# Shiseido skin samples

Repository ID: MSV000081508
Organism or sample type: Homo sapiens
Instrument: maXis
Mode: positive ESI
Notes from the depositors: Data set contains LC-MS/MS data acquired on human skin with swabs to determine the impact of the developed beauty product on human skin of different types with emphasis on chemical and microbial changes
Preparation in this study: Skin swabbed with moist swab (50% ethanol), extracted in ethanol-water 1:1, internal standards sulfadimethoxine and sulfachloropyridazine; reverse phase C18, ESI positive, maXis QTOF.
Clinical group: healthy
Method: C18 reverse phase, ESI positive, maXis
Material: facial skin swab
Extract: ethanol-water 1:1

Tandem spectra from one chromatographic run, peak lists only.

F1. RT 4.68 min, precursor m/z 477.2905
103.0753 7
117.0913 6
131.1067 2
133.0870 2
147.1040 5
191.1281 2
195.1079 2
199.0974 2
202.1199 3
224.1284 2
253.1552 2
268.1547 1
474.2783 7
474.7807 8
475.2855 5
475.3227 3
475.7778 2
477.2838 100

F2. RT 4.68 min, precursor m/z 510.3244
103.0764 100
117.0921 76
131.0697 14
133.0857 48
147.1034 44
161.1159 16
165.1142 16
177.1129 20
180.1053 12
205.1441 9
209.1360 10
405.2023 10
498.4919 10
507.2924 12
507.4930 11
508.2679 26
508.7773 19
510.3219 13

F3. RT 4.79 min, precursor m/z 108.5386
89.5075 22
89.9597 10
97.5177 21
98.5138 100
106.5193 21

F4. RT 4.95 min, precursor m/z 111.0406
79.0177 32
84.9610 12
88.0257 38
90.8827 4
94.9911 11
96.0107 17
97.0292 100
99.0128 22
111.0379 17

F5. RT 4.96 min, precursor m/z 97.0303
95.0293 100

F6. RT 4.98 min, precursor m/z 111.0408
87.0052 27
88.0228 87
91.0273 100
97.0298 71
100.0120 14

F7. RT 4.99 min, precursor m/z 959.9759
272.1523 21
300.1248 16
328.2021 21
521.0975 18
627.4080 14
722.6415 17
736.7017 19
800.1099 15
812.6572 23
813.1448 26
858.5901 30
889.0903 17
903.6099 18
917.9348 14
946.9124 23
948.0632 14
958.0706 25
959.9663 100

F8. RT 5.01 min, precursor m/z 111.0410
79.0189 100
88.0222 51
91.0294 39
97.0291 49
100.0332 51
102.0991 19

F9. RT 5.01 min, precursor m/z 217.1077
112.9916 2
119.0560 6
156.9658 6
157.0813 4
209.0755 15
217.1044 100

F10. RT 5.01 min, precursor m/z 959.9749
171.1185 11
367.0150 11
379.8879 24
583.0108 26
594.7677 18
638.7346 18
690.1287 22
742.7248 15
749.6675 16
750.7678 12
782.9721 17
809.4822 12
822.6313 22
825.0090 12
930.5950 19
946.6041 24
957.5755 21
959.9715 100

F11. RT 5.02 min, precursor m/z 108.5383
87.0026 36
88.0230 41
100.0316 100

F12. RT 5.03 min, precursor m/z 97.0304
88.8274 100

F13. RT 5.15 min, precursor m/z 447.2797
103.0751 4
117.0919 6
131.0708 1
147.1062 4
172.1046 1
177.1112 1
187.1130 2
191.1269 2
194.1240 2
201.1311 2
205.1429 1
209.1312 1
235.9021 1
262.9241 2
343.2060 2
444.7654 6
445.2711 4
447.2761 100

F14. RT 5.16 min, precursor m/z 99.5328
80.9925 100

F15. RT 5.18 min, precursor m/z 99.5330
82.0683 51
88.5254 18
90.5252 100
99.5365 33

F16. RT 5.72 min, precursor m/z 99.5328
78.9982 13
79.0209 16
82.0142 19
88.0252 94
91.0313 23
97.0284 100

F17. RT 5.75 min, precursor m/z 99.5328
79.0188 52
87.0049 29
88.0230 100
88.0941 3
92.0441 7
97.0277 42

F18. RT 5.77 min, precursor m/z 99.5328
79.0187 27
88.0216 71
97.0282 100

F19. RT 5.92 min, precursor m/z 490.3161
89.0595 4
103.0785 4
117.0909 11
161.1190 4
192.1321 3
193.1512 3
260.1827 2
299.1870 3
377.1742 3
397.2439 3
405.2458 3
427.2644 3
442.4823 3
462.8526 3
487.3078 4
487.8036 5
488.2990 8
490.3122 100

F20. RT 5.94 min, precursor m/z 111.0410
74.9780 20
79.0173 68
97.0281 100
100.0353 32
111.0389 33

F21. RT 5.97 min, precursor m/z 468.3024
89.0627 5
101.0621 9
117.0937 5
180.0947 5
219.1599 6
233.1729 6
254.8356 5
265.2444 5
274.2269 6
283.8460 5
317.2129 6
435.2206 5
439.4835 5
446.8673 7
447.4785 6
448.1489 5
465.8004 9
468.3001 100

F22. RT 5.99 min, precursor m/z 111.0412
88.0253 100
94.9564 56
98.8937 23
99.0197 42

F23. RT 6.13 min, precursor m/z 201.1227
133.0160 41
142.9391 39
168.0165 100
173.0251 50
175.9676 37
182.9290 60
186.0234 40
191.0821 75

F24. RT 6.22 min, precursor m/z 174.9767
132.0331 18
174.9728 100

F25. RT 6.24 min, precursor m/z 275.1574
155.0424 5
199.1077 6
212.9141 6
217.1005 5
221.0726 6
232.8569 5
232.9276 4
233.9404 6
239.1347 15
248.9403 3
257.1427 38
257.2010 4
258.1497 6
259.0146 4
268.9495 4
273.1357 7
273.1863 4
275.1547 100

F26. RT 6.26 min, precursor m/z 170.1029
97.9935 68
123.1189 100
134.9407 61
157.0352 62
164.9982 44
170.1018 88

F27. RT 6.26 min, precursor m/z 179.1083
83.0818 15
85.0958 11
95.0848 11
96.0357 16
97.9919 38
109.1036 49
116.0037 100
134.0115 71
138.1079 24
139.0251 22
149.0578 13
150.0932 20
161.9864 12
162.0481 11
168.1002 22
169.0965 17
170.1039 13
177.1047 11

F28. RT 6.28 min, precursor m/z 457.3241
167.0032 11
167.0742 14
189.0411 9
196.0893 12
239.1331 24
241.1638 10
257.1431 41
275.1540 100
277.1867 13
293.1614 19
294.1685 11
311.8709 13
324.2008 10
389.3427 12
404.2055 10
439.3173 16
443.3245 12
457.3188 55

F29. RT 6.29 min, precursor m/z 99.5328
79.0185 15
87.0062 23
88.0241 100
97.0295 85

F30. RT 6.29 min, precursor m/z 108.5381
90.5246 100
99.5328 52

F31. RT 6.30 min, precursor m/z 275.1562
146.0621 9
174.9699 22
185.1378 18
203.0505 9
214.9300 15
248.9478 29
250.8713 11
255.2395 11
257.1395 37
258.2520 9
266.9483 15
266.9881 15
268.8849 11
275.1548 100

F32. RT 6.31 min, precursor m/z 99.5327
79.0176 44
82.0123 24
88.0247 100
97.0073 17
97.0270 60

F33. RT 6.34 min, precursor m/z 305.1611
95.0929 2
165.0219 6
195.8747 5
213.2032 8
230.9307 6
235.0801 8
247.2286 6
275.1502 9
285.2433 3
305.1567 100

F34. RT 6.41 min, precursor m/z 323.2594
163.0244 76
183.0768 100
233.0627 10
249.1389 19
251.0806 47
263.1311 92
266.1511 48
277.1133 71
282.1194 45
292.9088 70
301.1612 38
302.6830 90
302.8930 17
305.0493 49
305.9713 79
306.1788 74
315.9041 19
321.1959 61

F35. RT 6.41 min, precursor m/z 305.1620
154.0178 35
192.9048 53
201.1169 36
210.8455 36
211.1937 34
227.0583 34
247.2341 40
249.8284 7
251.2018 23
259.1141 38
261.1324 35
282.9279 39
285.2416 100
295.2214 28
303.1916 26

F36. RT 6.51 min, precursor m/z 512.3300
131.1099 6
133.0881 9
177.1167 7
180.1036 6
283.2643 6
284.8563 7
321.1295 10
327.1997 7
354.8753 8
424.9500 7
455.8416 10
480.1355 8
498.5000 7
507.4962 10
509.3204 30
509.8120 12
510.2863 7
512.3259 100

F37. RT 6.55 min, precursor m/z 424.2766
111.1154 47
155.1099 53
186.1481 40
188.1073 46
222.9054 43
233.0689 57
264.8336 61
285.1791 37
301.8305 39
324.3273 42
337.8876 45
360.8453 64
368.8858 44
374.0776 45
421.2580 38
421.7077 43
421.7699 100
422.2530 39

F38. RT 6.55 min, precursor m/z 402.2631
87.0463 4
133.0847 5
191.0398 4
251.1312 5
277.0999 4
350.8707 4
354.9039 4
364.8625 7
368.8866 4
374.8452 5
375.2561 4
377.7315 4
378.2437 4
383.1115 6
399.2679 5
399.7469 9
400.2647 13
402.2598 100

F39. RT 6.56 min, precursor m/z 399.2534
161.0684 5
175.0924 4
177.9200 4
189.0392 4
207.0622 4
240.1076 5
251.0796 8
275.9035 4
277.0947 6
289.1873 5
307.1716 5
362.8765 4
373.2206 3
375.2444 5
377.2387 8
377.7450 4
378.1959 4
399.2492 100

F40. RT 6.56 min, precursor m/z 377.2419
189.0429 8
196.0791 3
199.1430 3
207.0531 5
218.1051 4
227.1022 3
233.0723 6
243.1730 3
249.1174 2
285.1576 3
314.8274 2
321.1113 3
334.9004 3
355.2232 13
361.8897 2
365.1491 3
375.2318 3
377.2375 100

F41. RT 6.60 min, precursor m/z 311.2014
89.0589 3
161.0653 3
181.0390 4
183.0778 7
183.1739 4
189.0516 3
207.0548 6
227.1031 5
233.0700 15
251.0802 5
258.9968 3
259.0846 6
261.1740 4
267.1677 3
289.1845 8
293.9622 3
304.1128 3
311.1997 100

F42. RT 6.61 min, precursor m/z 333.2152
119.0672 4
161.0660 6
183.0760 6
189.0470 6
205.0372 4
206.1120 8
225.0963 4
233.0690 15
247.9895 5
251.0798 9
252.0865 5
271.8973 5
274.0756 5
283.9016 5
311.7016 8
331.1320 5
331.2100 5
333.2115 100

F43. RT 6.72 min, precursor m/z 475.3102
89.0716 14
132.1045 11
168.1416 11
189.1086 9
251.0830 10
282.2784 100
305.8729 13
349.1719 10
368.8759 12
384.8100 14
387.2033 11
396.8606 10
403.7139 11
457.8936 16
472.3058 24
473.0497 13
473.2901 27
473.3453 43

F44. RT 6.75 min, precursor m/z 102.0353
79.0202 49
84.9586 100
88.0258 89

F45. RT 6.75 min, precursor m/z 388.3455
95.0858 6
150.1142 6
151.1186 4
282.2793 100
282.8897 4
283.2819 10
297.0988 4
305.8327 5
321.8824 5
342.2393 4
350.8766 4
360.3669 4
368.8760 12
370.3688 4
386.2219 4
386.2689 5
386.3067 4
388.3406 44

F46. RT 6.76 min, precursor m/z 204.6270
95.0883 30
97.1000 31
98.9768 9
119.0005 30
131.0073 26
134.0566 9
135.1324 25
137.0110 22
149.0123 33
167.0248 100
184.1027 36
185.0364 21
187.1026 14
193.1010 33
193.1906 48
202.8974 17

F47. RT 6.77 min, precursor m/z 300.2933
81.0713 18
133.0912 16
151.1416 11
234.8948 12
256.1245 12
260.9538 12
263.0353 2
278.1573 23
279.1579 14
283.1723 12
283.2570 10
283.3057 15
290.9073 18
298.3663 3
300.2953 100

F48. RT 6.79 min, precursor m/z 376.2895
109.0290 5
137.1345 12
220.0687 21
231.0927 15
233.0697 13
234.8491 8
247.0867 9
269.2438 8
283.2584 9
284.2645 10
290.9038 14
291.1519 17
293.1672 10
306.2028 12
337.1115 8
351.3645 14
365.7218 15
376.2840 100

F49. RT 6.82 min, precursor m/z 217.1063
148.0850 12
149.0130 10
167.0246 14
174.0974 16
181.9621 8
191.0600 10
198.0100 3
205.9851 3
217.1043 100

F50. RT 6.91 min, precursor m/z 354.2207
99.0449 5
154.0546 5
164.1534 4
211.1175 5
213.0846 4
226.0894 6
235.1034 15
236.1066 6
248.9399 4
249.0848 5
263.2379 6
283.2672 18
293.2555 5
301.1877 5
324.9628 4
345.7162 5
349.9410 5
354.2183 100

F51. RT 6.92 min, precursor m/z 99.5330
88.0259 31
90.5064 27
90.5264 64
97.0315 28
97.0864 21
99.5334 100

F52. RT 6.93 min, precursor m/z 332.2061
160.0562 60
191.0733 21
206.1221 24
213.0841 100
233.0670 29
266.9520 17
276.9068 17
279.1696 18
284.2710 19
285.1808 16
292.9094 15
293.0872 20
301.6888 14
303.1865 79
304.2016 14
311.0963 21
312.9205 15
314.2809 16

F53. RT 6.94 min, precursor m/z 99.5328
79.0201 17
88.0240 100
91.1288 3
97.0315 34

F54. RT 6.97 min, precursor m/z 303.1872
135.1172 1
202.1090 2
209.0965 2
232.9987 2
238.9896 1
248.1608 2
257.1631 2
257.2218 2
258.1593 1
267.1630 6
267.1998 1
268.1560 3
285.1744 22
285.3507 2
286.1760 3
299.0812 2
303.1852 100

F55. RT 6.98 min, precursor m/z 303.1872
149.1357 2
185.0455 1
193.9453 2
199.2070 3
226.1265 3
267.1625 20
267.2087 2
285.1719 18
285.3531 2
286.1670 3
286.1881 4
287.7073 1
292.2556 2
292.9063 1
301.1349 1
303.1832 100

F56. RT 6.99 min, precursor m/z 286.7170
89.0580 59
129.0166 14
195.9114 49
229.2128 70
242.9093 54
247.2254 36
266.2022 65
267.1674 65
268.1546 35
268.2702 66
275.2099 63
284.2181 86
285.1741 100

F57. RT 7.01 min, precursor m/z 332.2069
113.0254 64
121.0675 72
138.0471 49
145.0539 73
169.0610 59
219.0503 45
227.0933 58
237.0643 100
263.0797 34
283.2692 68
304.1915 47
314.2822 32
317.8105 13
318.9542 71
321.1879 36
323.0875 41

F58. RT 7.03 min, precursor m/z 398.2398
95.0864 4
149.0240 100
150.0271 8
167.0313 8
204.0793 8
211.0639 4
222.1854 5
233.0756 7
233.1155 15
240.1017 31
250.0839 4
252.0667 4
266.0801 10
267.0836 7
268.0939 9
269.1009 7
296.1273 11
369.1941 6

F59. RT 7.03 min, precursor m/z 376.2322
154.0684 37
159.0330 46
160.0548 47
167.0637 40
181.0441 34
183.0780 32
204.0775 41
219.0496 62
226.0928 34
248.1144 44
257.1133 44
263.0776 35
284.2705 54
291.1104 30
323.1937 85
357.8726 57
369.3689 41
376.2334 100

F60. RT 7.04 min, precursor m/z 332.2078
133.0144 12
223.0816 41
237.0658 45
239.0580 31
240.2391 39
293.0885 42
303.1791 40
312.9157 55
314.2597 30
321.6899 31
332.2072 100

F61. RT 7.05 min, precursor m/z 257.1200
123.1209 78
130.9956 71
135.1172 71
149.1357 52
168.0489 100
172.0114 55
187.0485 62
191.9960 75
193.0022 72
195.0584 73
203.0261 48
204.0616 77
220.0626 84
226.0724 64
238.0696 73
239.1454 93
240.1626 58
255.1143 100

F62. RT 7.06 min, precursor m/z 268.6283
95.0941 55
165.9883 57
169.0326 67
177.0499 100
195.0662 78
220.0692 62
221.0344 53
221.1508 53
226.0712 67
226.2482 44
231.9332 55
236.0641 92
243.0445 45
248.1085 73
254.0710 52
255.0724 98
266.9586 44
267.0932 57

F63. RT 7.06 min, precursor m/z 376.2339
220.0595 28
223.0350 29
226.0964 31
230.9458 26
242.1535 29
263.0785 14
319.1036 13
337.3842 5
340.8767 30
348.8656 11
358.2830 30
358.8935 22
360.8981 42
361.2152 62
374.2307 33
374.6797 31
376.2320 100

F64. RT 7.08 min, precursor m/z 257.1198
109.0989 45
148.0292 65
162.0267 46
177.0485 70
194.1369 55
196.8222 51
205.0470 67
206.0587 55
225.1747 44
236.0600 100
236.1585 50
237.1106 50
238.0516 44
238.0782 50
243.0128 50
244.0984 48
245.7792 42
257.1187 92

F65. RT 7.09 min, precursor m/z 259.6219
121.1023 72
180.0197 75
195.8061 39
202.0493 55
215.0171 56
220.0647 78
225.0316 53
226.0755 100
237.0652 90
250.0409 53
254.0662 86

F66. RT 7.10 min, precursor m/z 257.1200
121.0322 61
133.0902 53
159.1204 51
164.1582 52
200.0372 59
235.1454 86
238.0748 66
239.1501 39
239.2356 100
244.1532 51
245.1153 53
246.1100 68
252.9513 61
254.1576 61

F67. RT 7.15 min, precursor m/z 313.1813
161.0625 4
210.0582 4
212.0325 3
217.0720 5
245.1024 3
259.1413 7
275.0356 3
293.1724 2
294.9217 5
310.8333 3
311.1636 4
311.1917 10
313.1775 100

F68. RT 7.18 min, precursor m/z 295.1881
154.0593 14
163.0284 7
175.0637 8
176.0697 45
177.0678 14
203.9105 6
207.0530 17
219.0522 21
237.0659 12
263.0785 31
271.0556 11
273.1400 11
273.1786 7
276.9073 6
281.0843 7
283.2662 26
289.0980 6
295.1879 100

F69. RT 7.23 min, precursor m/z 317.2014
167.0661 4
175.0294 7
176.0743 2
189.0792 3
193.0406 4
197.0795 2
198.0852 28
199.0833 3
207.0529 7
219.0552 7
263.0829 12
283.2639 21
284.2646 4
289.0932 3
307.1062 10
307.8932 2
315.1737 3
317.1989 100

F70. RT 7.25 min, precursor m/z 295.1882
130.0435 5
145.0312 4
145.0502 9
154.0556 6
167.0683 8
175.0260 7
176.0700 100
177.0690 5
193.0388 5
207.0550 13
219.0559 5
223.0495 4
237.0689 7
263.0787 26
273.1731 4
283.2632 18
284.2643 5
295.1846 93

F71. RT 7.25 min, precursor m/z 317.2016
145.0593 3
154.0610 3
176.0706 3
189.0515 3
189.0777 6
198.0834 28
207.0540 3
219.0596 3
220.0599 3
237.0670 3
263.0814 24
277.0933 3
281.1810 3
283.2645 18
284.2609 3
307.1088 16
308.1076 3
317.1985 100

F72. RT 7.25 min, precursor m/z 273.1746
111.0771 3
132.0488 14
141.0509 8
145.0492 3
149.0205 3
154.0565 96
155.0615 4
175.0278 4
193.0370 8
219.0529 4
237.0656 9
250.8844 3
251.1613 28
252.0968 4
252.1609 3
260.1637 10
263.0810 15
273.1717 100

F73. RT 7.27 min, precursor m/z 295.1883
144.0511 2
145.0169 4
145.0518 6
154.0630 2
163.0299 2
167.0641 7
175.0316 3
176.0712 44
179.0203 2
183.0363 2
219.0536 9
237.0658 9
263.0785 12
264.0858 2
277.0992 2
283.2639 22
284.2648 4
295.1859 100

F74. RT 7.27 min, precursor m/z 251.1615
81.0693 22
83.0854 22
85.1033 27
112.9912 17
125.0810 19
132.0440 54
141.0500 19
175.0330 31
177.1116 18
190.9855 24
217.0226 21
220.0533 19
227.0020 28
230.9329 29
233.0856 22
237.0649 63
240.1458 18
251.1638 100
